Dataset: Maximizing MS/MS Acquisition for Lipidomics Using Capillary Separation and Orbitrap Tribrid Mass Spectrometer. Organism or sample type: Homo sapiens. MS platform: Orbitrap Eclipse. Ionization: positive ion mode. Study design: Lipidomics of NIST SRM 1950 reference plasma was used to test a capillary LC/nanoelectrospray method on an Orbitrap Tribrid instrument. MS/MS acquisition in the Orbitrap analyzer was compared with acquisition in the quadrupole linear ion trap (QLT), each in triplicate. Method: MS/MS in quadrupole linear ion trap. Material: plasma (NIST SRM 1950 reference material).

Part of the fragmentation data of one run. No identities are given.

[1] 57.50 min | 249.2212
strong (>30%): 58.993 86.034 118.027 161.036 193.157
medium (5-30%): 107.067 109.108 123.101 132.985 137.047 160.067 175.096 189.005 231.079

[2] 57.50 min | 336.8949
strong (>30%): 86.989 290.824 308.736 309.194
medium (5-30%): 56.985 84.996 176.900 200.088 215.091 242.227 259.194 259.989 275.007 275.953

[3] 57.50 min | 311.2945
strong (>30%): 221.056 225.029 239.042
medium (5-30%): 56.979 73.066 91.052 227.107 238.086
weak (<5%): 68.964

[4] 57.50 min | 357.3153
strong (>30%): 72.979 91.016 286.939
medium (5-30%): 75.083 92.975 98.866 109.085 115.092 163.187 271.273 283.179 285.333 287.319 339.318

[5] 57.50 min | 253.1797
strong (>30%): 56.952 95.124 98.997 133.067 148.918 197.970
medium (5-30%): 138.094 140.924 141.949 180.021 196.920 209.130 210.253 236.020

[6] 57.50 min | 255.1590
strong (>30%): 54.959 57.017 68.903 70.982 83.054 85.014 97.078 99.001 108.935 114.097 134.986 142.032 199.073
medium (5-30%): 107.132

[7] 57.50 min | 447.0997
strong (>30%): 85.035 91.058 99.102 148.933 361.010
medium (5-30%): 71.053 73.040 92.980 100.025 167.025 222.957 225.084 358.917 360.328

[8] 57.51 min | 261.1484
strong (>30%): 159.968 215.967 261.152
medium (5-30%): 95.046 106.994 111.902 113.969 148.961 163.093 169.869 172.051 201.054 219.081 243.976

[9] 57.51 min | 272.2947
strong (>30%): 56.975 93.062 96.940 99.037 111.028 125.130 141.977 149.002 153.133 187.998 195.188 209.090 237.019 244.007

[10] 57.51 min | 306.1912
strong (>30%): 99.012
medium (5-30%): 70.959 72.978 111.117 112.151 113.114 162.185 163.904 165.015 219.213 227.154 245.827 246.241 260.120

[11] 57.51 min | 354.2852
strong (>30%): 56.984 87.023 102.948
medium (5-30%): 70.991 87.989 100.963 114.989 135.981 139.950 169.058 210.086 225.014 228.233 337.032

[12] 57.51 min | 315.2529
strong (>30%): 54.939 56.993 71.090 80.983 90.994 92.025 121.123 139.127 149.032 149.866 203.065 226.183
medium (5-30%): 225.199 227.001

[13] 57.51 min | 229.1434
strong (>30%): 100.096
medium (5-30%): 54.985 57.062 69.038 82.960 87.985 95.085 108.068 114.053 115.070 150.994
weak (<5%): 73.011 104.989 142.018

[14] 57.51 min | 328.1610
strong (>30%): 221.094 225.069 239.011
medium (5-30%): 73.047 98.940 226.975
weak (<5%): 57.031 68.891 233.952 310.246

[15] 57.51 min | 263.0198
strong (>30%): 144.977 160.966 161.982 162.909 216.987 217.923 219.104 235.019
medium (5-30%): 56.892 80.966 137.114 203.119 245.015 246.049

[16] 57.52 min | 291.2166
strong (>30%): 56.969 59.084 121.054
medium (5-30%): 98.940 101.003 110.960 115.000 123.109 133.131 149.094 163.094 197.063 203.105 217.033

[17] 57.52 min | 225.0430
strong (>30%): 54.985 83.054
medium (5-30%): 72.988
weak (<5%): 84.927

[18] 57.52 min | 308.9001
strong (>30%): 58.952
medium (5-30%): 56.928 117.039 207.084
weak (<5%): 123.060 209.183 245.038 291.164

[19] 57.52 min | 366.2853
strong (>30%): 56.975 58.954 87.996 101.038 115.107 268.062
medium (5-30%): 71.037 157.002 174.940 181.986 240.897 243.064 301.696 324.201

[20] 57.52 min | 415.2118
strong (>30%): 73.058 91.064 119.074 344.798
medium (5-30%): 103.063 147.109 233.009 269.051 284.995 286.196 345.399 371.034
weak (<5%): 102.029 177.186

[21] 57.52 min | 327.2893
strong (>30%): 99.011
medium (5-30%): 56.998 67.045 85.020 95.065 153.047 174.955 215.160 227.971 229.106 232.854 233.195 251.075 308.935

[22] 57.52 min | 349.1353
strong (>30%): 56.930 147.087
medium (5-30%): 58.995 99.083 122.927 136.897 149.081 209.261 228.888 229.242 250.893 270.746 290.919 331.260

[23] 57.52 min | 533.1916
strong (>30%): 149.013 166.973 221.159 222.050 224.997 225.939 238.904 239.222 240.125 299.093 299.900
medium (5-30%): 295.990 300.207 370.032

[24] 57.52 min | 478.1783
strong (>30%): 149.003 167.208 221.086 223.128 225.110 227.032 239.059 241.108 295.175 297.038 298.948 299.978 300.929 371.086

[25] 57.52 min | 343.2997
strong (>30%): 73.052 91.125 99.107 104.991 163.014 202.075 325.196
medium (5-30%): 56.903 74.878 219.791 220.184 255.977 272.769 327.162

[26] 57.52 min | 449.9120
strong (>30%): 99.030 208.938 210.859
medium (5-30%): 250.264 276.917 320.660 321.166 322.798 354.254 355.004 377.944 387.874 406.139 418.037

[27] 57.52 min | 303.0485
strong (>30%): 98.927 99.880 163.052 169.978 257.142
medium (5-30%): 132.969 148.940 173.025 213.006 216.002 231.238 243.224 256.755 284.986

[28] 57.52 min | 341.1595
strong (>30%): 91.067 98.996 100.004
medium (5-30%): 71.047 72.023 72.991 73.997 82.878 92.014 128.910 237.998 282.290 324.169 325.843

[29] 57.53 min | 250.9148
strong (>30%): 58.937 98.992
medium (5-30%): 56.939 85.961 94.966 119.983 149.014 152.955 177.177 228.041 233.054
weak (<5%): 105.001 108.966 117.150

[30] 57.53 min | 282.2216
strong (>30%): 56.949 73.035 88.957 91.068 152.128 240.127 265.880 268.192
medium (5-30%): 85.018 97.010 149.856 211.056 242.814 266.221

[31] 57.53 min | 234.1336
strong (>30%): 110.983 155.084 173.088 217.123
medium (5-30%): 54.966 71.054 83.077 84.962 89.025 93.077 99.029 101.021 129.056 199.094

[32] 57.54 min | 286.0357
strong (>30%): 69.036 99.036 111.120 161.890 171.985 217.969
medium (5-30%): 54.893 81.030 133.029 160.912 170.988 173.959 215.955 245.967

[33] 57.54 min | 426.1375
strong (>30%): 210.130 228.742 229.102 271.020 349.005
medium (5-30%): 56.910 99.068 101.098 154.963 164.082 246.159 252.138 285.248 296.135

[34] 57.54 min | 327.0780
strong (>30%): 221.085 225.132 239.074
medium (5-30%): 57.077 73.045 90.933 98.961 226.990
weak (<5%): 71.051 152.900 215.987 229.209 233.856 239.949

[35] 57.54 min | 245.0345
strong (>30%): 145.018 160.968 162.887 217.005
medium (5-30%): 54.950 84.064 86.015 99.040 158.891 179.039 215.017 219.041 221.994 234.910

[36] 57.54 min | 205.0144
strong (>30%): 100.966 149.009
medium (5-30%): 54.996 56.999 87.049 94.983 116.917 117.886 119.058 121.103 123.024 135.009 144.944 187.087

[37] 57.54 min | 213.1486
strong (>30%): 54.915 56.994 69.040 83.045 96.999 99.018 109.125 110.990 141.125 157.004
medium (5-30%): 107.047 126.129 139.065 195.049

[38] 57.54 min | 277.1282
strong (>30%): 235.173
medium (5-30%): 56.913 81.069 95.081 99.034 151.100 156.973 159.135 175.063 177.101 178.994 183.010 221.075 259.234

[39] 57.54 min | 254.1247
strong (>30%): 94.984 99.064 109.142 198.023 209.033
medium (5-30%): 56.962 81.055 100.088 138.177 145.189 149.854 159.012 161.087 196.961

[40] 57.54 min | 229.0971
strong (>30%): 100.077
medium (5-30%): 54.943 69.042 87.995 108.077 114.094 115.066 151.030
weak (<5%): 56.993 95.046 142.056

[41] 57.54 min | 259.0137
strong (>30%): 98.976 100.988 111.067 129.019 158.876 161.029 175.096 203.257 212.929 215.044 216.952 231.136 241.062
medium (5-30%): 147.082

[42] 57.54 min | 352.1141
strong (>30%): 99.020
medium (5-30%): 228.908
weak (<5%): 101.051 282.173

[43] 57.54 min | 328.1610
strong (>30%): 98.974
medium (5-30%): 175.016 221.081 222.057 240.022
weak (<5%): 176.915 187.177 224.871 225.888 238.852 268.924 311.076

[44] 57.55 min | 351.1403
strong (>30%): 101.049 228.077
medium (5-30%): 56.954 58.898 80.989 123.110 147.098 183.112 214.918 218.271 231.208 238.997 304.935 308.969

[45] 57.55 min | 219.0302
strong (>30%): 95.089 140.986
medium (5-30%): 76.997 105.045 203.148
weak (<5%): 159.091 161.109 163.033 201.076

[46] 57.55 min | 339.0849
strong (>30%): 56.951 97.056 339.085
medium (5-30%): 73.021 95.121 121.042 216.075 216.986 222.879 236.840 241.223 244.053 250.881 337.051

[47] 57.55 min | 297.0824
strong (>30%): 54.948 91.120 99.079 226.147 227.111 228.092 238.037
medium (5-30%): 57.045 70.988 73.019 108.969 229.968 282.047 284.178

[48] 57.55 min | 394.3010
strong (>30%): 89.036 96.905 99.040 149.911 151.136 165.214 168.805 253.033 289.091 297.275 316.147 343.714 349.160 375.976

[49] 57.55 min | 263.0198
strong (>30%): 203.998 222.041
medium (5-30%): 57.001 100.021 101.082 134.059 160.009 162.052 163.877 180.030 208.202 218.023 220.063 235.900

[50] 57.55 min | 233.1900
strong (>30%): 56.951 58.953 95.128 163.013 172.999 176.955 218.881
medium (5-30%): 108.960 119.001 135.153 156.961 187.122 214.977 216.973

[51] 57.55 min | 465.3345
strong (>30%): 360.976 361.972 432.043
medium (5-30%): 72.961 123.059 213.221 219.128 261.753 342.005 344.149 358.013 360.021 431.735 436.765

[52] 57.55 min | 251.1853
strong (>30%): 57.014 59.028 59.960 101.065 149.047 154.008 195.782 196.136 224.008 235.158
medium (5-30%): 99.012 120.949 208.057 234.122

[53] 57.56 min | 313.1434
strong (>30%): 54.927 57.000 71.084 81.115 91.010 92.053 121.071 139.167 149.006 203.153 225.086 226.152 227.071
medium (5-30%): 185.037

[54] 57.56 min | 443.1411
strong (>30%): 203.097
medium (5-30%): 56.992 71.081 121.153 139.046 184.999 240.034
weak (<5%): 239.004

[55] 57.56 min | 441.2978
strong (>30%): 98.987 352.182
weak (<5%): 315.084

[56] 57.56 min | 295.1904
strong (>30%): 225.019
medium (5-30%): 72.963 91.122 226.983

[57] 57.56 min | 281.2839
strong (>30%): 56.926 73.031 90.962 150.002 265.092 266.840
medium (5-30%): 85.073 95.096 97.111 109.067 123.094 149.086 150.993 224.970

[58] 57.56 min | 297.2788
strong (>30%): 225.126 227.052
medium (5-30%): 56.936 68.977 75.008 81.040 83.066 85.060 91.006 111.074 226.112 228.971 280.997 282.993

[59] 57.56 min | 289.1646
strong (>30%): 56.935 99.032 109.112 163.882
medium (5-30%): 55.011 95.099 124.931 132.952 135.064 149.004 177.174 217.006 271.003 271.317

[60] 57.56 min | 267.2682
strong (>30%): 57.016 81.012 84.920 95.009 98.949 109.117 226.036 243.959 249.174
medium (5-30%): 69.056 83.102 111.084 123.052 231.123

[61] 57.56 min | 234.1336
strong (>30%): 56.991 179.086
medium (5-30%): 95.023 101.012 123.105 217.197
weak (<5%): 107.114 109.088 161.056 163.015 189.171 218.123

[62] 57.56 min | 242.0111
strong (>30%): 56.987 81.048 82.997 86.037 88.012 125.997 157.915 160.073 179.146 185.999 198.009 214.131 215.993 223.984

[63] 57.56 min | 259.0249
strong (>30%): 57.069 57.931 80.988 82.976 84.077 123.135 216.152 217.079 223.274 240.091
medium (5-30%): 86.094 135.068 142.098 159.986

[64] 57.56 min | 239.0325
strong (>30%): 89.085 91.047 221.052
medium (5-30%): 56.949 58.985 68.975 81.089 105.020 121.056 123.062 137.088 147.098 151.005 163.052

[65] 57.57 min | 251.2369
strong (>30%): 58.953 148.995
medium (5-30%): 56.935 95.002 98.889 120.140 153.041 233.126
weak (<5%): 69.032 162.972 175.068 177.114 191.045

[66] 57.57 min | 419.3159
strong (>30%): 85.090 149.013 171.148 172.202
medium (5-30%): 55.046 56.948 150.002 220.917 269.190 305.996 320.904 363.880 385.150 393.162

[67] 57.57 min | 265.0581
strong (>30%): 56.981 59.031 121.127 125.000 135.041 148.869 162.912 177.042 219.103 247.028
medium (5-30%): 107.099 109.149 139.104 205.113

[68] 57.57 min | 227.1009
strong (>30%): 54.996 83.086
medium (5-30%): 73.011 84.935
weak (<5%): 56.951 94.984 100.071 120.994 123.087 209.156

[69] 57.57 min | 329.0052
strong (>30%): 91.023 98.990 148.962 223.011
medium (5-30%): 85.052 155.095 221.156 225.113 225.967 226.988 229.169 241.113 294.351
weak (<5%): 191.914

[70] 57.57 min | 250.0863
strong (>30%): 56.918 58.969 81.052 84.907 100.968 119.143 144.038 161.973 194.064 203.963 204.263 206.016 222.159 232.240

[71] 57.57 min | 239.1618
strong (>30%): 73.004 88.914 91.053 222.047
medium (5-30%): 44.926 56.992 88.075 91.979 103.080 105.000 140.991 158.020 167.991 184.087

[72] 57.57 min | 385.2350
strong (>30%): 221.084 225.083 239.069
medium (5-30%): 72.944 91.051 99.053 148.970 160.022 167.009 226.927 244.024 295.073 298.987
weak (<5%): 313.044

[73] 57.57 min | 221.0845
strong (>30%): 148.984
medium (5-30%): 73.015 74.982 91.054 93.043 177.015 208.934
weak (<5%): 121.135

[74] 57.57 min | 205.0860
strong (>30%): 54.935 69.059 85.989 88.072 99.964 133.142 150.018 159.877 177.911 188.206
medium (5-30%): 119.064 149.097 151.138 195.816

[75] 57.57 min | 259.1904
strong (>30%): 54.988 57.017 68.948 71.082 95.082 101.022 111.041 128.966 149.142 174.944 203.068 213.015 214.980 217.017

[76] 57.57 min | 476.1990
strong (>30%): 167.043 222.050 223.056 225.902 226.996 227.899 240.062 241.107 242.011 296.018 297.103 298.182 301.173 372.110

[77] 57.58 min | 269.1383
strong (>30%): 54.921 56.999 70.948 99.001 100.008 158.133
medium (5-30%): 85.033 111.049 154.070 196.072 197.808 214.078 228.122 253.048

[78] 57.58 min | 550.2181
strong (>30%): 148.972 220.960 222.069 223.038 224.086 225.007 227.032 239.073 240.073 241.150 242.034 372.167
medium (5-30%): 226.045 298.241

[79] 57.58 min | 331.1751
strong (>30%): 99.005
medium (5-30%): 70.961 80.980 90.960 92.072 117.030 174.960 229.235 270.832 331.173
weak (<5%): 54.927 149.076 177.010 255.036

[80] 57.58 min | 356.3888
strong (>30%): 57.008 72.921 91.051 286.031
medium (5-30%): 71.037 74.039 85.028 92.057 181.173 227.206 249.170 269.742 284.919 285.344

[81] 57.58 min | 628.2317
strong (>30%): 73.019 223.275 225.049 226.030 227.194 239.074 240.120 241.015 294.976 297.206 301.014 355.038 371.148 372.031

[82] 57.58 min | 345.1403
strong (>30%): 71.020 101.130 106.997 110.908 129.081 149.148 203.931 215.051 221.999 327.965
medium (5-30%): 191.049 274.199 281.100 327.085

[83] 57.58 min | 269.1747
strong (>30%): 98.987
medium (5-30%): 56.981 68.989 70.986 83.088
weak (<5%): 81.034 84.989 97.074

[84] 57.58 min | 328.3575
strong (>30%): 221.025 225.063 239.001
medium (5-30%): 57.032 72.995 91.072 238.278
weak (<5%): 97.122 99.005 111.012 233.900

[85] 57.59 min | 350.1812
strong (>30%): 99.022 123.065 146.974 148.115 170.972
medium (5-30%): 54.938 74.065 85.013 101.009 108.977 142.926 144.920 194.074 332.926

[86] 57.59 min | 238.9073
strong (>30%): 73.026 90.971 221.067
medium (5-30%): 57.057 68.962 81.058 89.109 95.045 104.955 133.032 148.965 179.119 182.964 210.975

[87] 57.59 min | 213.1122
strong (>30%): 56.959 95.028 141.042 158.008
medium (5-30%): 45.936 69.980 71.050 76.917 99.108 104.983 113.957 123.065 140.061 186.104

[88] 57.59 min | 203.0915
strong (>30%): 133.131 133.915 161.029 185.091
medium (5-30%): 105.067 119.005 121.120 129.018 131.047 143.165 146.808 147.162 157.014 174.935

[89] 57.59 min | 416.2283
strong (>30%): 71.054 73.017 85.064 90.975 99.138 111.022 119.019 119.947 129.040 255.127 345.173 345.825
medium (5-30%): 283.884 346.217

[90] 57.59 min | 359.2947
strong (>30%): 99.107 100.107
medium (5-30%): 54.910 270.050
weak (<5%): 80.995 269.085 341.171

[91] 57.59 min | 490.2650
strong (>30%): 99.017 490.272
medium (5-30%): 60.004 72.013 86.003 100.110 163.053 215.934 265.110 303.123 402.024 419.443 419.920 444.238
